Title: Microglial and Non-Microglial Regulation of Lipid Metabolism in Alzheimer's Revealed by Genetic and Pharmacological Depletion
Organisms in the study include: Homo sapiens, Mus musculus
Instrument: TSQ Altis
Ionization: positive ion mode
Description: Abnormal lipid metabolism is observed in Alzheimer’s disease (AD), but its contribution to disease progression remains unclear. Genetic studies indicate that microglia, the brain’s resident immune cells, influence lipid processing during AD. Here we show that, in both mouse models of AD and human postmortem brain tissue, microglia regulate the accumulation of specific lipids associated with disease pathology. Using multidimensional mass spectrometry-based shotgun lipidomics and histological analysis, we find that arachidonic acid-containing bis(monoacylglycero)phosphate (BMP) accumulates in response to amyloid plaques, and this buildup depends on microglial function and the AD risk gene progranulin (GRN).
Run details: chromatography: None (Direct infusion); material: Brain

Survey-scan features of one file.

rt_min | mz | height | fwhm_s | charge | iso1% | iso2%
0.78 | 965.4 | 3.1e5 | 8 | - | - | -
0.78 | 582.2 | 3.0e5 | 4 | - | - | -
0.78 | 863.4 | 3.0e5 | 5 | - | - | -
0.78 | 503.9 | 2.2e5 | 3 | - | - | -
0.79 | 647.9 | 3.3e5 | 3 | - | - | -
0.79 | 971.6 | 3.3e5 | 6 | - | - | -
0.79 | 960.6 | 3.1e5 | 274 | - | - | -
0.79 | 542.3 | 3.0e5 | 10 | - | - | -
0.79 | 843.9 | 2.9e5 | 9 | - | - | -
0.79 | 956.0 | 2.9e5 | 9 | - | - | -
0.79 | 921.7 | 2.4e5 | 5 | - | - | -
0.79 | 864.8 | 3.5e5 | 2 | - | - | -
0.79 | 992.3 | 3.2e5 | 20 | - | - | -
0.79 | 978.4 | 3.2e5 | 19 | - | - | -
0.79 | 584.2 | 3.2e5 | 14 | - | - | -
0.79 | 676.3 | 3.2e5 | 5 | - | - | -
0.79 | 941.0 | 3.2e5 | 6 | - | - | -
0.79 | 521.5 | 3.0e5 | 5 | - | - | -
0.79 | 616.2 | 3.0e5 | 5 | - | - | -
0.79 | 969.2 | 2.7e5 | 6 | - | - | -
0.80 | 647.2 | 3.4e5 | 7 | - | - | -
0.80 | 997.5 | 3.4e5 | 7 | 1 | 93 | -
0.80 | 622.3 | 3.3e5 | 12 | - | - | -
0.81 | 887.3 | 3.2e5 | 4 | - | - | -
0.81 | 995.0 | 3.2e5 | 18 | - | - | -
0.81 | 950.9 | 2.8e5 | 4 | - | - | -
0.82 | 938.9 | 3.4e5 | 3 | - | - | -
0.82 | 514.0 | 3.4e5 | 21 | - | - | -
0.82 | 951.7 | 3.1e5 | 9 | - | - | -
0.82 | 938.1 | 3.1e5 | 4 | - | - | -
0.82 | 934.0 | 3.0e5 | 6 | - | - | -
0.83 | 678.0 | 3.4e5 | 18 | - | - | -
0.83 | 861.8 | 3.3e5 | 8 | - | - | -
0.83 | 866.1 | 3.2e5 | 8 | - | - | -
0.83 | 859.7 | 3.2e5 | 5 | - | - | -
0.84 | 559.8 | 3.4e5 | 10 | - | - | -
0.84 | 935.5 | 3.3e5 | 9 | - | - | -
0.84 | 982.6 | 3.2e5 | 14 | 1 | 88 | -
0.84 | 969.6 | 3.1e5 | 284 | - | - | -
0.84 | 661.9 | 3.1e5 | 5 | - | - | -
0.84 | 906.8 | 3.1e5 | 6 | - | - | -
0.84 | 663.8 | 3.0e5 | 8 | - | - | -
0.84 | 958.5 | 2.9e5 | 13 | - | - | -
0.84 | 980.3 | 2.5e5 | 4 | - | - | -
0.84 | 652.7 | 3.5e5 | 8 | - | - | -
0.84 | 654.7 | 3.4e5 | 3 | - | - | -
0.84 | 910.9 | 3.4e5 | 8 | - | - | -
0.84 | 954.6 | 3.4e5 | 13 | 1 | 94 | -
0.84 | 643.4 | 3.3e5 | 7 | - | - | -
0.84 | 970.8 | 3.2e5 | 10 | - | - | -
0.85 | 640.7 | 3.4e5 | 16 | - | - | -
0.85 | 580.4 | 3.3e5 | 12 | - | - | -
0.85 | 619.8 | 3.3e5 | 13 | - | - | -
0.85 | 993.6 | 2.9e5 | 260 | - | - | -
0.85 | 615.8 | 2.9e5 | 6 | - | - | -
0.85 | 833.0 | 2.8e5 | 3 | - | - | -
0.85 | 610.3 | 2.8e5 | 11 | - | - | -
0.85 | 518.0 | 2.8e5 | 5 | - | - | -
0.86 | 543.8 | 3.2e5 | 5 | - | - | -
0.86 | 997.7 | 3.1e5 | 8 | - | - | -
0.86 | 746.1 | 3.1e5 | 5 | - | - | -
0.87 | 577.5 | 3.5e5 | 5 | - | - | -
0.87 | 953.4 | 3.4e5 | 258 | - | - | -
0.87 | 542.0 | 3.2e5 | 7 | - | - | -
0.87 | 966.1 | 3.1e5 | 6 | - | - | -
0.87 | 980.9 | 2.8e5 | 4 | - | - | -
0.88 | 864.1 | 3.4e5 | 4 | - | - | -
0.88 | 656.0 | 3.4e5 | 7 | - | - | -
0.88 | 911.4 | 3.3e5 | 251 | - | - | -
0.88 | 989.8 | 3.2e5 | 6 | - | - | -
0.88 | 684.6 | 3.0e5 | 7 | - | - | -
0.88 | 582.1 | 2.5e5 | 4 | - | - | -
0.89 | 891.8 | 3.5e5 | 264 | - | - | -
0.89 | 668.5 | 3.4e5 | 254 | - | - | -
0.89 | 608.3 | 3.4e5 | 270 | - | - | -
0.89 | 977.2 | 3.3e5 | 252 | - | - | -
0.89 | 904.1 | 3.0e5 | 5 | - | - | -
0.89 | 995.8 | 2.9e5 | 249 | - | - | -
0.89 | 973.5 | 2.7e5 | 3 | - | - | -
0.90 | 642.9 | 3.4e5 | 8 | - | - | -
0.90 | 977.7 | 3.3e5 | 8 | - | - | -
0.90 | 993.3 | 3.2e5 | 12 | 1 | 92 | -
0.90 | 997.1 | 3.2e5 | 250 | - | - | -
0.90 | 971.3 | 3.1e5 | 252 | - | - | -
0.90 | 685.8 | 3.3e5 | 8 | - | - | -
0.90 | 957.2 | 3.2e5 | 259 | - | - | -
0.90 | 984.4 | 3.2e5 | 267 | 1 | 90 | -
0.90 | 835.9 | 3.1e5 | 10 | - | - | -
0.90 | 624.2 | 2.9e5 | 267 | - | - | -
0.90 | 953.9 | 2.7e5 | 9 | - | - | -
0.91 | 940.4 | 2.9e5 | 279 | - | - | -
0.91 | 857.0 | 2.8e5 | 250 | - | - | -
0.92 | 555.8 | 3.3e5 | 9 | - | - | -
0.92 | 942.7 | 3.1e5 | 3 | - | - | -
0.92 | 590.5 | 3.1e5 | 7 | - | - | -
0.92 | 628.4 | 2.9e5 | 12 | - | - | -
0.92 | 966.9 | 2.9e5 | 4 | - | - | -
0.92 | 941.0 | 2.7e5 | 250 | - | - | -
0.92 | 504.1 | 2.6e5 | 9 | - | - | -
0.93 | 917.4 | 3.5e5 | 4 | - | - | -
0.93 | 951.3 | 3.4e5 | 251 | 1 | 93 | -
0.93 | 858.0 | 3.3e5 | 8 | - | - | -
0.93 | 985.9 | 3.0e5 | 9 | 1 | 89 | -
0.93 | 959.6 | 3.0e5 | 252 | - | - | -
0.93 | 663.0 | 2.7e5 | 6 | - | - | -
0.93 | 934.3 | 2.4e5 | 4 | - | - | -
0.93 | 618.0 | 2.4e5 | 3 | - | - | -
0.94 | 886.5 | 3.4e5 | 258 | - | - | -
0.94 | 665.7 | 3.0e5 | 10 | - | - | -
0.95 | 585.3 | 3.3e5 | 7 | - | - | -
0.95 | 935.0 | 3.4e5 | 252 | - | - | -
0.95 | 869.8 | 3.2e5 | 5 | - | - | -
0.95 | 990.7 | 3.2e5 | 282 | - | - | -
0.95 | 664.4 | 3.1e5 | 6 | - | - | -
0.95 | 900.0 | 2.1e5 | 248 | - | - | -
0.96 | 675.8 | 3.4e5 | 3 | - | - | -
0.96 | 979.5 | 3.3e5 | 248 | - | - | -
0.96 | 975.5 | 3.3e5 | 280 | - | - | -
0.96 | 965.7 | 3.3e5 | 267 | - | - | -
0.96 | 612.5 | 3.3e5 | 264 | - | - | -
0.96 | 976.4 | 3.3e5 | 257 | - | - | -
0.96 | 546.6 | 3.2e5 | 3 | - | - | -
0.96 | 952.8 | 3.2e5 | 258 | - | - | -
0.96 | 873.8 | 3.2e5 | 5 | - | - | -
0.96 | 644.5 | 3.2e5 | 5 | - | - | -
0.97 | 873.3 | 3.4e5 | 254 | - | - | -
0.97 | 625.4 | 3.4e5 | 250 | - | - | -
0.97 | 689.0 | 3.3e5 | 12 | - | - | -
0.97 | 527.8 | 3.3e5 | 5 | - | - | -
0.97 | 558.0 | 3.3e5 | 9 | - | - | -
0.97 | 884.1 | 3.3e5 | 3 | - | - | -
0.97 | 922.9 | 3.2e5 | 250 | - | - | -
0.97 | 918.9 | 3.1e5 | 247 | - | - | -
0.97 | 994.6 | 3.1e5 | 259 | - | - | -
0.97 | 982.8 | 3.1e5 | 251 | 1 | 90 | -
0.97 | 665.2 | 3.0e5 | 245 | - | - | -
0.97 | 639.9 | 2.9e5 | 8 | - | - | -
0.97 | 924.5 | 2.8e5 | 248 | - | - | -
0.97 | 979.0 | 2.7e5 | 250 | - | - | -
0.98 | 571.8 | 3.4e5 | 13 | - | - | -
0.98 | 961.6 | 3.3e5 | 262 | - | - | -
0.98 | 655.6 | 3.2e5 | 248 | - | - | -
0.98 | 649.4 | 3.1e5 | 252 | - | - | -
0.98 | 618.4 | 3.1e5 | 259 | - | - | -
0.98 | 885.1 | 3.0e5 | 248 | - | - | -
0.98 | 663.7 | 3.0e5 | 249 | - | - | -
0.98 | 976.0 | 2.8e5 | 256 | 1 | 90 | -
0.98 | 986.4 | 2.5e5 | 266 | - | - | -
0.99 | 551.9 | 3.4e5 | 4 | - | - | -
0.99 | 966.5 | 3.4e5 | 17 | - | - | -
0.99 | 881.9 | 3.4e5 | 246 | - | - | -
0.99 | 628.2 | 3.3e5 | 250 | - | - | -
0.99 | 867.3 | 3.3e5 | 263 | - | - | -
0.99 | 945.0 | 3.1e5 | 249 | - | - | -
0.99 | 971.7 | 3.0e5 | 273 | - | - | -
0.99 | 626.5 | 3.0e5 | 8 | - | - | -
0.99 | 600.4 | 3.0e5 | 243 | - | - | -
0.99 | 936.9 | 3.0e5 | 244 | 1 | 65 | -
0.99 | 660.6 | 2.8e5 | 263 | - | - | -
0.99 | 583.8 | 2.8e5 | 9 | - | - | -
0.99 | 615.7 | 2.6e5 | 243 | - | - | -
1.00 | 939.4 | 3.4e5 | 17 | - | - | -
1.00 | 666.4 | 3.2e5 | 267 | - | - | -
1.00 | 963.7 | 3.1e5 | 245 | 1 | 82 | -
1.00 | 670.9 | 3.1e5 | 246 | - | - | -
1.00 | 667.9 | 2.8e5 | 4 | - | - | -
1.00 | 643.3 | 3.4e5 | 264 | - | - | -
1.00 | 998.7 | 3.3e5 | 263 | 1 | 71 | -
1.00 | 605.8 | 3.1e5 | 247 | - | - | -
1.00 | 978.4 | 3.1e5 | 248 | - | - | -
1.00 | 868.0 | 3.0e5 | 247 | - | - | -
1.00 | 887.0 | 2.9e5 | 254 | - | - | -
1.00 | 690.3 | 2.9e5 | 251 | - | - | -
1.00 | 991.9 | 2.6e5 | 262 | - | - | -
5.02 | 604.3 | 2.6e5 | 246 | - | - | -
5.02 | 865.7 | 2.5e5 | 247 | - | - | -
5.03 | 644.1 | 3.2e5 | 252 | - | - | -
5.03 | 958.0 | 2.4e5 | 255 | - | - | -
5.04 | 906.8 | 2.8e5 | 6 | - | - | -
5.06 | 851.1 | 2.8e5 | 6 | - | - | -
5.06 | 955.2 | 2.8e5 | 270 | - | - | -
5.06 | 954.2 | 2.7e5 | 6 | - | - | -
5.06 | 959.5 | 2.5e5 | 13 | - | - | -
5.07 | 705.0 | 3.2e5 | 6 | - | - | -
5.07 | 913.9 | 2.9e5 | 275 | - | - | -
5.07 | 993.1 | 2.7e5 | 253 | - | - | -
5.07 | 977.6 | 2.6e5 | 34 | - | - | -
5.07 | 997.8 | 2.3e5 | 257 | - | - | -
5.08 | 676.6 | 3.1e5 | 14 | - | - | -
5.08 | 869.1 | 2.9e5 | 258 | - | - | -
5.08 | 906.1 | 2.4e5 | 19 | - | - | -
5.08 | 997.0 | 2.1e5 | 14 | - | - | -
5.10 | 985.7 | 3.1e5 | 17 | - | - | -
5.10 | 895.4 | 2.5e5 | 6 | - | - | -
5.10 | 925.5 | 2.3e5 | 15 | - | - | -
5.10 | 961.1 | 2.1e5 | 5 | - | - | -
5.11 | 916.9 | 2.4e5 | 8 | - | - | -
5.12 | 687.0 | 3.3e5 | 8 | - | - | -
5.12 | 909.3 | 3.3e5 | 253 | - | - | -
5.12 | 922.3 | 2.8e5 | 250 | - | - | -
5.12 | 625.9 | 2.7e5 | 10 | - | - | -
5.12 | 994.3 | 2.5e5 | 8 | - | - | -
5.14 | 690.1 | 3.0e5 | 253 | - | - | -
5.14 | 643.7 | 2.9e5 | 21 | - | - | -
5.14 | 897.4 | 2.7e5 | 6 | - | - | -
5.14 | 665.8 | 2.7e5 | 252 | - | - | -
5.14 | 986.8 | 2.5e5 | 6 | - | - | -
5.14 | 923.9 | 2.4e5 | 258 | - | - | -
5.15 | 955.5 | 3.0e5 | 30 | 1 | 97 | -
5.16 | 900.7 | 3.3e5 | 259 | - | - | -
5.16 | 644.4 | 2.9e5 | 16 | - | - | -
5.16 | 959.8 | 2.3e5 | 4 | - | - | -
5.16 | 666.9 | 2.2e5 | 4 | - | - | -
5.16 | 985.3 | 2.0e5 | 6 | - | - | -
5.18 | 743.7 | 3.4e5 | 6 | - | - | -
5.18 | 623.7 | 3.3e5 | 258 | - | - | -
5.18 | 866.7 | 3.2e5 | 8 | - | - | -
5.18 | 654.9 | 3.2e5 | 256 | - | - | -
5.18 | 953.7 | 3.1e5 | 15 | - | - | -
5.18 | 881.5 | 3.0e5 | 4 | - | - | -
5.18 | 729.3 | 2.9e5 | 6 | - | - | -
5.18 | 865.9 | 2.7e5 | 11 | - | - | -
5.19 | 663.9 | 3.2e5 | 4 | - | - | -
5.19 | 719.9 | 3.1e5 | 5 | - | - | -
5.19 | 668.7 | 2.9e5 | 16 | - | - | -
5.19 | 688.4 | 2.7e5 | 11 | - | - | -
5.19 | 877.9 | 2.4e5 | 9 | - | - | -
5.19 | 942.1 | 2.0e5 | 9 | - | - | -
5.20 | 912.5 | 3.4e5 | 18 | - | - | -
5.20 | 727.9 | 3.4e5 | 14 | - | - | -
5.20 | 647.8 | 3.0e5 | 265 | - | - | -
5.20 | 976.7 | 2.9e5 | 27 | - | - | -
5.20 | 604.0 | 2.8e5 | 8 | - | - | -
5.20 | 897.2 | 2.8e5 | 15 | - | - | -
5.20 | 982.6 | 2.5e5 | 41 | - | - | -
5.22 | 744.9 | 2.9e5 | 30 | - | - | -
5.22 | 919.1 | 2.6e5 | 11 | - | - | -
5.22 | 887.0 | 2.5e5 | 9 | - | - | -
5.22 | 910.8 | 2.5e5 | 10 | - | - | -
5.23 | 676.2 | 3.5e5 | 270 | - | - | -
5.23 | 661.5 | 3.4e5 | 6 | - | - | -
5.23 | 632.9 | 3.3e5 | 10 | - | - | -
5.23 | 913.0 | 3.1e5 | 15 | - | - | -
5.23 | 895.7 | 3.0e5 | 10 | - | - | -
5.23 | 933.1 | 2.8e5 | 10 | - | - | -
5.23 | 941.8 | 2.6e5 | 21 | - | - | -
5.23 | 624.5 | 2.0e5 | 8 | - | - | -
5.23 | 944.2 | 1.9e5 | 7 | - | - | -
5.24 | 717.6 | 3.1e5 | 15 | - | - | -
5.24 | 957.6 | 2.7e5 | 13 | - | - | -
5.24 | 886.2 | 2.6e5 | 12 | - | - | -
5.24 | 987.3 | 2.5e5 | 13 | - | - | -
5.24 | 612.0 | 2.5e5 | 23 | - | - | -
5.24 | 951.4 | 2.5e5 | 10 | - | - | -
5.24 | 999.1 | 2.4e5 | 9 | - | - | -
5.24 | 715.9 | 2.4e5 | 7 | - | - | -
5.24 | 949.2 | 2.3e5 | 18 | - | - | -
5.26 | 630.5 | 3.1e5 | 10 | - | - | -
5.26 | 956.3 | 2.7e5 | 6 | 1 | 70 | -
5.26 | 649.5 | 2.4e5 | 8 | - | - | -
5.27 | 954.6 | 2.5e5 | 22 | - | - | -
5.27 | 857.2 | 2.4e5 | 12 | - | - | -
5.27 | 966.8 | 2.2e5 | 21 | - | - | -
5.27 | 937.3 | 1.9e5 | 3 | - | - | -
5.28 | 604.3 | 3.1e5 | 10 | - | - | -
5.28 | 885.4 | 3.0e5 | 16 | - | - | -
5.28 | 949.6 | 3.0e5 | 34 | - | - | -
5.28 | 984.1 | 2.5e5 | 21 | - | - | -
5.28 | 928.1 | 2.3e5 | 10 | - | - | -
5.28 | 961.0 | 2.2e5 | 13 | - | - | -
5.28 | 916.9 | 2.2e5 | 6 | - | - | -
5.30 | 717.9 | 3.3e5 | 18 | - | - | -
5.30 | 906.6 | 3.1e5 | 11 | - | - | -
5.30 | 658.4 | 2.9e5 | 26 | - | - | -
5.30 | 650.7 | 2.8e5 | 7 | - | - | -
5.30 | 639.8 | 2.8e5 | 23 | - | - | -
5.30 | 979.3 | 2.6e5 | 22 | - | - | -
5.31 | 936.0 | 3.1e5 | 6 | - | - | -
5.31 | 866.4 | 3.1e5 | 11 | - | - | -
5.31 | 704.0 | 3.0e5 | 15 | - | - | -
5.31 | 626.2 | 3.0e5 | 12 | - | - | -
5.31 | 726.8 | 2.9e5 | 10 | - | - | -
5.31 | 887.7 | 2.5e5 | 14 | - | - | -
5.32 | 642.3 | 3.3e5 | 30 | - | - | -
5.32 | 708.1 | 2.9e5 | 7 | - | - | -
5.32 | 868.1 | 2.8e5 | 22 | - | - | -
5.32 | 938.2 | 2.5e5 | 14 | - | - | -
5.32 | 953.2 | 2.1e5 | 13 | - | - | -
5.32 | 616.0 | 1.9e5 | 3 | - | - | -
5.32 | 923.0 | 1.8e5 | 10 | - | - | -
5.34 | 829.7 | 3.3e5 | 3 | - | - | -
5.34 | 809.2 | 3.2e5 | 5 | - | - | -
5.34 | 974.8 | 3.1e5 | 26 | - | - | -
5.34 | 842.8 | 3.1e5 | 8 | - | - | -
5.34 | 655.0 | 2.8e5 | 15 | - | - | -
5.34 | 935.5 | 2.7e5 | 11 | - | - | -
5.34 | 664.3 | 2.6e5 | 6 | - | - | -
5.35 | 846.2 | 3.0e5 | 4 | - | - | -
5.35 | 662.9 | 3.0e5 | 19 | - | - | -
5.36 | 823.0 | 3.4e5 | 10 | - | - | -
5.36 | 863.5 | 3.2e5 | 33 | - | - | -
5.36 | 621.7 | 3.2e5 | 13 | - | - | -
5.36 | 650.0 | 3.0e5 | 6 | - | - | -
5.36 | 870.1 | 2.9e5 | 25 | - | - | -
5.36 | 706.2 | 2.7e5 | 24 | - | - | -
5.36 | 978.0 | 2.6e5 | 15 | - | - | -
5.38 | 636.2 | 3.5e5 | 5 | - | - | -
5.38 | 873.6 | 3.2e5 | 9 | - | - | -
5.38 | 625.7 | 2.8e5 | 17 | - | - | -
5.38 | 926.6 | 2.5e5 | 12 | - | - | -
5.38 | 919.6 | 2.4e5 | 25 | - | - | -
5.39 | 874.7 | 2.9e5 | 6 | - | - | -
5.39 | 614.1 | 2.6e5 | 26 | - | - | -
5.39 | 950.7 | 2.5e5 | 15 | - | - | -
5.39 | 968.8 | 2.4e5 | 298 | 1 | 76 | -
5.39 | 939.0 | 2.3e5 | 10 | - | - | -
5.39 | 884.9 | 2.2e5 | 11 | - | - | -
5.40 | 728.2 | 3.2e5 | 10 | - | - | -
5.40 | 883.2 | 3.0e5 | 21 | - | - | -
5.40 | 910.0 | 2.8e5 | 16 | - | - | -
5.40 | 959.7 | 2.7e5 | 16 | 1 | 90 | -
5.40 | 644.0 | 2.6e5 | 6 | - | - | -
5.40 | 994.6 | 2.2e5 | 10 | - | - | -
5.40 | 992.9 | 2.1e5 | 10 | - | - | -
5.42 | 604.6 | 3.4e5 | 18 | - | - | -
5.42 | 632.6 | 3.1e5 | 6 | - | - | -
5.42 | 714.2 | 3.0e5 | 14 | - | - | -
5.42 | 605.5 | 2.9e5 | 18 | - | - | -
5.42 | 921.8 | 2.7e5 | 30 | - | - | -
5.42 | 888.2 | 2.7e5 | 10 | - | - | -
5.42 | 677.5 | 2.6e5 | 9 | - | - | -
5.42 | 885.7 | 2.5e5 | 10 | - | - | -
5.42 | 609.7 | 2.3e5 | 22 | - | - | -
5.43 | 704.8 | 3.4e5 | 20 | - | - | -
5.43 | 645.8 | 3.3e5 | 11 | - | - | -
5.43 | 648.7 | 2.8e5 | 21 | - | - | -
5.43 | 830.1 | 2.7e5 | 4 | - | - | -
5.43 | 708.0 | 2.6e5 | 4 | - | - | -
5.43 | 979.6 | 2.4e5 | 34 | - | - | -
5.43 | 659.7 | 2.4e5 | 20 | - | - | -
5.44 | 834.1 | 3.3e5 | 6 | - | - | -
5.44 | 898.3 | 3.3e5 | 32 | - | - | -
5.44 | 643.2 | 3.2e5 | 17 | - | - | -
5.44 | 904.6 | 3.1e5 | 29 | 1 | 91 | -
5.44 | 673.4 | 3.1e5 | 12 | - | - | -
5.44 | 718.6 | 3.0e5 | 19 | - | - | -
5.44 | 719.8 | 2.9e5 | 22 | - | - | -
5.44 | 971.3 | 2.4e5 | 16 | - | - | -
5.44 | 986.0 | 2.4e5 | 12 | - | - | -
5.46 | 837.8 | 3.0e5 | 17 | - | - | -
5.46 | 607.8 | 2.9e5 | 13 | - | - | -
5.46 | 914.4 | 2.8e5 | 10 | - | - | -
5.46 | 621.6 | 2.6e5 | 9 | - | - | -
5.47 | 745.8 | 3.4e5 | 11 | - | - | -
5.47 | 865.2 | 3.0e5 | 42 | - | - | -
5.47 | 885.2 | 3.0e5 | 9 | - | - | -
5.47 | 966.5 | 2.9e5 | 21 | - | - | -
5.47 | 843.1 | 2.8e5 | 7 | - | - | -
5.47 | 846.0 | 2.4e5 | 6 | - | - | -
5.47 | 884.1 | 2.4e5 | 11 | - | - | -
5.47 | 970.6 | 2.2e5 | 13 | - | - | -
5.47 | 665.2 | 1.9e5 | 5 | - | - | -
5.48 | 686.1 | 3.1e5 | 14 | - | - | -
5.48 | 677.1 | 2.9e5 | 9 | - | - | -
5.48 | 626.3 | 2.8e5 | 31 | - | - | -
5.48 | 658.0 | 2.7e5 | 6 | - | - | -
5.48 | 964.1 | 2.6e5 | 6 | - | - | -
5.48 | 661.6 | 2.6e5 | 30 | - | - | -
5.48 | 655.8 | 2.6e5 | 15 | - | - | -
5.48 | 943.3 | 2.6e5 | 20 | - | - | -
5.48 | 997.8 | 2.4e5 | 14 | - | - | -
5.48 | 933.9 | 2.2e5 | 17 | - | - | -
5.48 | 899.0 | 2.0e5 | 6 | - | - | -
5.50 | 687.1 | 3.3e5 | 22 | - | - | -
5.50 | 602.7 | 3.1e5 | 30 | - | - | -
5.50 | 954.0 | 3.1e5 | 13 | - | - | -
5.50 | 657.7 | 3.1e5 | 17 | - | - | -
5.50 | 858.9 | 2.8e5 | 7 | - | - | -
5.50 | 649.6 | 2.8e5 | 14 | - | - | -
5.50 | 659.4 | 2.8e5 | 6 | - | - | -
5.50 | 909.5 | 2.7e5 | 21 | - | - | -
5.50 | 958.8 | 2.5e5 | 10 | - | - | -
5.50 | 643.6 | 2.4e5 | 8 | - | - | -
5.51 | 924.6 | 3.4e5 | 39 | - | - | -
5.51 | 922.5 | 3.2e5 | 53 | - | - | -
5.51 | 881.2 | 3.1e5 | 18 | - | - | -
5.51 | 615.8 | 3.0e5 | 12 | - | - | -
5.51 | 667.7 | 2.7e5 | 31 | - | - | -
5.51 | 857.1 | 2.6e5 | 8 | - | - | -
5.52 | 638.2 | 3.4e5 | 45 | - | - | -
5.52 | 678.0 | 3.2e5 | 9 | - | - | -
5.52 | 861.0 | 3.1e5 | 35 | - | - | -
5.52 | 611.6 | 3.0e5 | 11 | - | - | -
5.52 | 966.9 | 2.7e5 | 3 | 1 | 87 | -
5.52 | 678.7 | 2.6e5 | 6 | - | - | -
5.52 | 875.9 | 2.5e5 | 8 | - | - | -
5.52 | 940.8 | 2.5e5 | 8 | - | - | -
5.52 | 998.4 | 2.5e5 | 39 | - | - | -
5.54 | 713.3 | 3.2e5 | 21 | - | - | -
5.54 | 837.1 | 2.9e5 | 23 | - | - | -
